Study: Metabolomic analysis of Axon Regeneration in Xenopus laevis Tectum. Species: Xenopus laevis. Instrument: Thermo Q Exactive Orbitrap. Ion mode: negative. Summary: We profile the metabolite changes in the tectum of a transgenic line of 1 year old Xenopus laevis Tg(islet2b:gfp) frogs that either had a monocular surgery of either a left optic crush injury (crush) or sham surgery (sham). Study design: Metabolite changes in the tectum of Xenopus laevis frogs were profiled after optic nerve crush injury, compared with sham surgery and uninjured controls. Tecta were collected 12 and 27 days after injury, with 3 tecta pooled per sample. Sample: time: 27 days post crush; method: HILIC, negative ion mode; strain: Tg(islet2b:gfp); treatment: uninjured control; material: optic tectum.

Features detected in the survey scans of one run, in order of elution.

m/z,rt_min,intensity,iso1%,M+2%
118.0036,11.72,3.3e3,-,-
153.9913,11.72,3.1e3,-,-
386.0749,11.72,2.4e3,-,-
381.1604,11.74,8.5e3,23,37
298.0967,11.74,4.3e3,-,-
211.0648,11.74,3.0e3,-,-
82.9529,11.75,5.5e4,-,-
180.9725,11.75,1.7e4,-,-
84.9499,11.75,1.7e4,-,-
257.8194,11.75,1.7e4,-,-
255.8222,11.75,1.7e4,-,-
189.8576,11.75,1.6e4,-,-
128.9586,11.75,1.4e4,-,-
102.9557,11.75,6.2e3,-,-
248.9606,11.75,5.4e3,-,-
135.9700,11.75,5.4e3,-,-
200.8050,11.75,4.6e3,-,-
265.1482,11.75,2.8e3,-,-
222.0802,11.75,2.7e3,-,-
150.9407,11.75,2.5e3,-,-
193.8151,11.81,1.9e4,-,-
134.8639,11.82,3.1e4,-,-
180.9725,11.82,2.8e4,-,-
134.8651,11.82,2.2e4,-,-
92.0058,11.82,2.1e4,-,-
128.9586,11.82,1.9e4,-,-
255.8222,11.82,1.5e4,-,-
257.8194,11.82,1.3e4,-,-
248.9606,11.82,9.2e3,-,-
194.9882,11.82,7.6e3,-,-
107.9927,11.82,7.1e3,-,-
134.8936,11.84,4.3e3,-,-
203.7987,11.84,3.3e3,-,-
150.8881,11.84,2.4e3,-,-
144.9225,11.88,2.6e3,-,-
136.8907,11.88,2.6e3,-,-
294.9825,11.89,3.3e3,-,-
84.9500,11.91,5.9e4,-,-
132.8669,11.91,5.6e4,-,-
201.8016,11.91,4.9e4,3,-
187.8606,11.91,4.5e4,-,-
218.0932,11.91,4.2e4,12,-
134.8640,11.91,3.7e4,-,-
92.0058,11.91,3.4e4,-,-
286.0812,11.91,2.7e4,11,-
193.8151,11.91,2.5e4,-,-
128.9586,11.91,2.4e4,-,-
189.8575,11.91,2.4e4,-,-
180.9725,11.91,2.4e4,-,-
255.8223,11.91,2.4e4,-,-
134.8651,11.91,2.4e4,-,-
221.8522,11.91,2.1e4,-,-
219.8551,11.91,2.0e4,-,-
207.8364,11.91,1.6e4,-,-
127.0003,11.91,1.4e4,-,-
107.9927,11.91,1.2e4,-,-
248.9606,11.91,1.2e4,-,-
244.9854,11.91,9.1e3,-,-
212.9788,11.91,6.7e3,-,-
113.9878,11.91,6.0e3,-,-
344.9793,11.91,5.7e3,-,-
177.8442,11.91,5.5e3,-,-
421.2270,11.91,5.3e3,32,-
200.1188,11.91,5.1e3,-,-
223.8493,11.91,4.7e3,-,-
179.8413,11.91,4.7e3,-,-
178.9767,11.91,4.5e3,-,-
162.9816,11.91,3.8e3,-,-
259.0500,11.91,3.6e3,-,-
162.9021,11.91,3.5e3,-,-
222.0802,11.91,3.4e3,-,-
418.0812,11.91,3.3e3,-,-
84.9499,11.98,4.4e4,-,-
255.8222,11.98,3.9e4,-,-
173.0906,11.98,3.8e4,-,-
257.8194,11.98,3.7e4,-,-
180.9724,11.98,1.3e4,-,-
257.0529,11.98,1.1e4,-,-
219.0966,11.98,6.5e3,-,-
167.9310,11.98,6.0e3,-,-
789.5806,11.98,2.4e3,-,-
80.9736,12.00,6.0e4,-,-
134.8639,12.00,4.9e4,-,-
105.0182,12.00,4.3e4,-,-
174.9555,12.00,2.3e4,-,-
92.0058,12.00,1.7e4,-,-
102.9557,12.00,1.2e4,-,-
180.8991,12.00,7.7e3,-,-
186.1032,12.00,7.7e3,-,-
248.9606,12.00,7.3e3,-,-
93.0067,12.00,5.4e3,-,-
92.9268,12.00,5.1e3,-,-
94.9893,12.00,4.8e3,-,-
187.8605,12.01,4.4e4,-,-
189.8576,12.01,3.2e4,-,-
166.8325,12.01,2.4e4,-,-
170.8702,12.01,1.8e4,-,-
172.8672,12.01,1.2e4,-,-
204.9437,12.01,1.1e4,-,-
188.9712,12.01,9.9e3,-,-
136.8610,12.01,9.4e3,-,-
164.9265,12.01,8.9e3,-,-
127.0003,12.01,8.4e3,-,-
184.8859,12.01,5.3e3,-,-
170.9435,12.01,4.6e3,-,-
129.9748,12.01,4.1e3,-,-
256.9195,12.01,2.4e3,-,-
188.8970,12.07,1.1e4,-,-
166.9148,12.07,6.2e3,-,-
168.9119,12.07,2.6e3,-,-
182.9880,12.07,2.6e3,-,-
167.8360,12.07,2.5e3,-,-
136.8609,12.12,7.6e3,-,-
102.9557,12.14,9.9e3,-,-
186.8829,12.14,6.8e3,-,-
148.0065,12.14,6.6e3,-,-
158.9778,12.14,4.0e3,-,-
128.9319,12.14,2.7e3,-,-
138.8592,12.17,5.5e3,-,-
105.0182,12.19,6.0e4,-,-
218.0933,12.19,5.9e4,-,-
189.8575,12.19,5.6e4,-,-
134.8651,12.19,5.5e4,-,-
84.9499,12.19,5.0e4,-,-
170.8701,12.19,4.6e4,-,-
190.9280,12.19,4.2e4,-,-
136.8621,12.19,3.9e4,-,-
174.9554,12.19,3.5e4,-,-
180.9725,12.19,3.4e4,-,-
204.9437,12.19,2.9e4,-,-
128.9586,12.19,2.8e4,-,-
163.8388,12.19,2.7e4,-,-
172.8672,12.19,2.6e4,-,-
127.0003,12.19,2.4e4,-,-
82.9707,12.19,2.3e4,-,-
180.8990,12.19,2.3e4,-,-
286.0812,12.19,1.8e4,-,-
248.9606,12.19,1.7e4,-,-
188.9712,12.19,1.7e4,-,-
221.8522,12.19,1.2e4,-,-
219.8551,12.19,1.1e4,-,-
135.9700,12.19,1.1e4,-,-
107.9927,12.19,1.1e4,-,-
189.9310,12.19,1.0e4,-,-
155.8733,12.19,9.9e3,-,-
200.1189,12.19,9.3e3,-,-
194.9149,12.19,9.1e3,-,-
214.1347,12.19,9.1e3,-,-
186.1031,12.19,8.9e3,-,-
182.8961,12.19,8.4e3,-,-
93.0067,12.19,8.3e3,-,-
194.9882,12.19,8.2e3,-,-
185.8651,12.19,7.0e3,-,-
170.9435,12.19,7.0e3,-,-
105.9593,12.19,6.5e3,-,-
248.8871,12.19,6.2e3,-,-
92.9268,12.19,6.2e3,-,-
203.9469,12.19,5.9e3,-,-
262.9763,12.19,5.7e3,-,-
140.9118,12.19,5.5e3,-,-
223.8492,12.19,5.4e3,-,-
192.9284,12.19,5.3e3,-,-
167.9310,12.19,5.1e3,-,-
228.9939,12.19,4.9e3,-,-
236.0959,12.19,4.8e3,-,-
330.9639,12.19,4.6e3,-,-
135.0749,12.19,4.2e3,-,-
150.9407,12.19,4.1e3,-,-
270.0654,12.19,3.6e3,-,-
305.9635,12.19,3.0e3,-,-
250.1117,12.19,2.9e3,-,-
232.1091,12.19,2.9e3,-,-
218.0932,12.26,6.0e4,-,-
201.8016,12.26,4.6e4,-,-
258.0467,12.26,4.1e4,-,-
84.9499,12.26,4.1e4,-,-
134.8639,12.26,3.9e4,-,-
257.8193,12.26,3.3e4,-,-
210.0614,12.26,3.3e4,-,-
255.8222,12.26,3.0e4,-,-
134.8648,12.26,2.6e4,-,-
193.8151,12.26,2.2e4,-,-
105.0181,12.26,2.0e4,-,-
381.1604,12.26,1.1e4,-,-
259.8164,12.26,1.1e4,-,-
214.1347,12.26,1.1e4,-,-
186.1031,12.26,9.3e3,-,-
135.9700,12.26,6.6e3,-,-
439.6845,12.26,6.1e3,-,-
298.0967,12.26,5.0e3,-,-
68.9944,12.26,3.8e3,-,-
391.1893,12.26,3.8e3,-,-
80.9736,12.28,5.7e4,-,-
92.0058,12.28,1.8e4,-,-
190.9280,12.28,1.5e4,-,-
180.9725,12.28,9.3e3,-,-
93.0067,12.28,5.8e3,-,-
137.0082,12.28,2.6e3,-,-
257.8194,12.33,2.8e4,-,-
259.8165,12.33,9.1e3,-,-
127.0002,12.33,7.9e3,-,-
148.0065,12.33,7.4e3,-,-
248.9606,12.33,7.3e3,-,-
196.8109,12.33,6.5e3,-,-
190.8940,12.33,5.7e3,-,-
146.9650,12.33,2.7e3,-,-
187.8605,12.36,5.4e4,-,-
158.8459,12.36,4.1e4,-,-
170.8702,12.36,1.8e4,-,-
174.9554,12.36,1.5e4,-,-
204.9437,12.36,1.4e4,-,-
172.8672,12.36,1.2e4,-,-
119.0339,12.36,1.0e4,-,-
127.0003,12.36,1.0e4,-,-
188.9712,12.36,9.5e3,-,-
184.8860,12.36,8.7e3,-,-
155.8733,12.36,7.5e3,-,-
107.9927,12.36,6.9e3,-,-
164.9266,12.36,5.8e3,-,-
91.0010,12.36,5.5e3,-,-
159.8444,12.36,5.1e3,-,-
219.0966,12.36,5.1e3,-,-
173.0844,12.36,5.0e3,-,-
191.8546,12.36,4.7e3,-,-
94.9893,12.36,3.9e3,-,-
203.9468,12.36,3.9e3,-,-
203.7987,12.36,3.7e3,-,-
126.8800,12.36,3.7e3,-,-
104.9527,12.36,3.0e3,-,-
182.0220,12.36,2.8e3,-,-
316.9482,12.36,2.8e3,-,-
183.8478,12.36,2.6e3,-,-
196.9465,12.36,2.5e3,-,-
182.8961,12.36,2.5e3,-,-
177.8441,12.36,2.5e3,-,-
222.0802,12.36,2.3e3,-,-
187.8606,12.40,4.8e4,-,-
134.8639,12.40,4.7e4,-,-
201.8017,12.40,4.7e4,-,-
134.8651,12.40,3.5e4,-,-
189.8576,12.40,3.1e4,-,-
255.8223,12.40,2.9e4,-,-
160.8427,12.40,2.5e4,-,-
136.8621,12.40,2.2e4,-,-
166.8325,12.40,2.1e4,-,-
193.8151,12.40,2.0e4,-,-
221.8522,12.40,1.6e4,-,-
163.8388,12.40,1.6e4,-,-
128.9586,12.40,1.6e4,-,-
219.8551,12.40,1.5e4,-,-
257.0531,12.40,1.4e4,-,-
180.8991,12.40,9.5e3,-,-
136.8610,12.40,8.0e3,-,-
186.1031,12.40,7.8e3,-,-
228.9940,12.40,5.9e3,-,-
105.9593,12.40,4.5e3,-,-
179.9021,12.40,4.4e3,-,-
211.0648,12.40,4.1e3,-,-
129.9748,12.40,3.9e3,-,-
146.9377,12.40,3.6e3,-,-
179.8412,12.40,3.2e3,-,-
206.9442,12.40,3.1e3,-,-
84.9499,12.56,3.1e4,-,-
187.8604,12.56,1.8e4,-,-
158.9902,12.56,1.2e4,-,-
189.8574,12.56,1.2e4,-,-
119.0339,12.56,1.1e4,-,-
248.9605,12.56,6.8e3,-,-
214.1346,12.56,6.4e3,-,-
262.9763,12.56,3.7e3,-,-
298.0966,12.56,2.6e3,-,-
68.9944,12.56,2.5e3,-,-
201.8016,12.57,5.8e4,-,-
218.0933,12.57,5.4e4,12,-
235.0836,12.57,5.0e4,11,-
257.8194,12.57,3.9e4,-,-
255.8222,12.57,3.8e4,-,-
92.0058,12.57,3.7e4,-,-
134.8639,12.57,3.6e4,-,-
82.9707,12.57,3.3e4,-,-
158.8459,12.57,2.9e4,-,-
205.8393,12.57,2.6e4,-,-
193.8151,12.57,2.6e4,-,-
219.8551,12.57,2.5e4,-,-
221.8522,12.57,2.5e4,-,-
134.8651,12.57,2.5e4,-,-
207.8364,12.57,2.4e4,-,-
128.9586,12.57,1.9e4,-,-
136.8621,12.57,1.8e4,-,-
286.0812,12.57,1.5e4,-,-
93.0067,12.57,1.3e4,-,-
166.8325,12.57,1.2e4,-,-
107.9927,12.57,1.2e4,-,-
381.1604,12.57,1.2e4,16,-
92.9268,12.57,1.0e4,-,-
174.9554,12.57,1.0e4,-,-
200.1189,12.57,9.0e3,-,-
186.1031,12.57,8.3e3,-,-
170.8702,12.57,8.3e3,-,-
94.9893,12.57,8.2e3,-,-
209.8335,12.57,7.5e3,-,-
127.0002,12.57,7.5e3,-,-
136.8610,12.57,6.9e3,-,-
223.8492,12.57,6.4e3,-,-
441.6815,12.57,6.2e3,-,-
188.8969,12.57,5.8e3,-,-
148.0065,12.57,5.5e3,-,-
94.9239,12.57,4.5e3,-,-
159.8444,12.57,4.5e3,-,-
105.9593,12.57,4.4e3,-,-
140.9118,12.57,4.3e3,-,-
203.7986,12.57,4.3e3,-,-
194.9882,12.57,4.2e3,-,-
155.8733,12.57,4.1e3,-,-
113.9878,12.57,4.0e3,-,-
443.6785,12.57,4.0e3,-,-
166.9148,12.57,3.7e3,-,-
173.0844,12.57,3.7e3,-,-
182.0220,12.57,3.5e3,-,-
129.9748,12.57,3.3e3,-,-
119.9459,12.57,3.1e3,-,-
138.8592,12.57,2.9e3,-,-
142.9089,12.57,2.9e3,-,-
250.1117,12.57,2.7e3,-,-
82.9706,12.68,3.5e4,-,-
158.8458,12.68,1.4e4,-,-
209.8335,12.68,9.7e3,-,-
186.1031,12.68,5.1e3,-,-
190.9280,12.68,4.7e3,-,-
218.0933,12.71,5.5e4,13,-
132.8669,12.71,5.1e4,-,-
255.8224,12.71,4.4e4,-,-
257.8194,12.71,4.3e4,-,-
92.0058,12.71,3.6e4,-,-
221.8523,12.71,3.5e4,-,-
219.8551,12.71,3.3e4,-,-
207.8364,12.71,2.8e4,-,-
205.8393,12.71,2.5e4,-,-
193.8151,12.71,2.5e4,-,-
128.9586,12.71,1.9e4,-,-
102.9557,12.71,1.7e4,-,-
259.8165,12.71,1.7e4,-,-
187.8605,12.71,1.7e4,-,-
119.0340,12.71,1.5e4,-,-
92.9268,12.71,1.5e4,-,-
93.0067,12.71,1.4e4,-,-
161.8416,12.71,1.4e4,-,-
136.8622,12.71,1.3e4,-,-
189.8576,12.71,1.3e4,-,-
223.8494,12.71,1.2e4,-,-
441.6818,12.71,1.1e4,-,-
107.9927,12.71,1.1e4,-,-
94.9894,12.71,1.1e4,-,-
180.9725,12.71,1.0e4,-,-
166.8325,12.71,1.0e4,-,-
127.0003,12.71,9.3e3,-,-
159.8444,12.71,6.0e3,-,-
119.9459,12.71,5.0e3,-,-
179.8413,12.71,4.0e3,-,-
118.9297,12.71,3.7e3,-,-
130.9557,12.71,3.6e3,-,-
262.9764,12.71,2.5e3,-,-
232.1091,12.71,2.4e3,-,-
87.7277,12.71,2.4e3,-,-
134.8937,12.75,4.0e3,-,-
218.0933,12.80,5.7e4,10,-
132.8669,12.80,5.4e4,-,-
92.0058,12.80,4.7e4,-,-
235.0836,12.80,4.5e4,-,-
219.8551,12.80,4.1e4,-,-
207.8364,12.80,3.9e4,-,-
134.8639,12.80,3.8e4,-,-
221.8522,12.80,3.6e4,-,-
205.8393,12.80,3.5e4,-,-
193.8151,12.80,3.5e4,-,-
441.6817,12.80,2.6e4,-,-
102.9557,12.80,1.9e4,-,-
158.8459,12.80,1.9e4,-,-
92.9268,12.80,1.9e4,-,-
136.8621,12.80,1.8e4,-,-
180.9725,12.80,1.8e4,-,-
119.0339,12.80,1.5e4,-,-
443.6788,12.80,1.4e4,-,-
187.8605,12.80,1.4e4,-,-
161.8416,12.80,1.3e4,-,-
94.9894,12.80,1.3e4,-,-
209.8335,12.80,1.2e4,-,-
94.9239,12.80,1.2e4,-,-
381.1605,12.80,1.2e4,-,-
166.8325,12.80,9.5e3,-,-
189.8576,12.80,8.4e3,-,-
159.8444,12.80,7.9e3,-,-
248.9606,12.80,7.5e3,-,-
214.1347,12.80,7.5e3,-,-
163.8387,12.80,7.3e3,-,-
137.0083,12.80,4.6e3,-,-
119.9459,12.80,4.5e3,-,-
180.8991,12.80,4.4e3,-,-
172.8672,12.80,4.3e3,-,-
194.9882,12.80,4.0e3,-,-
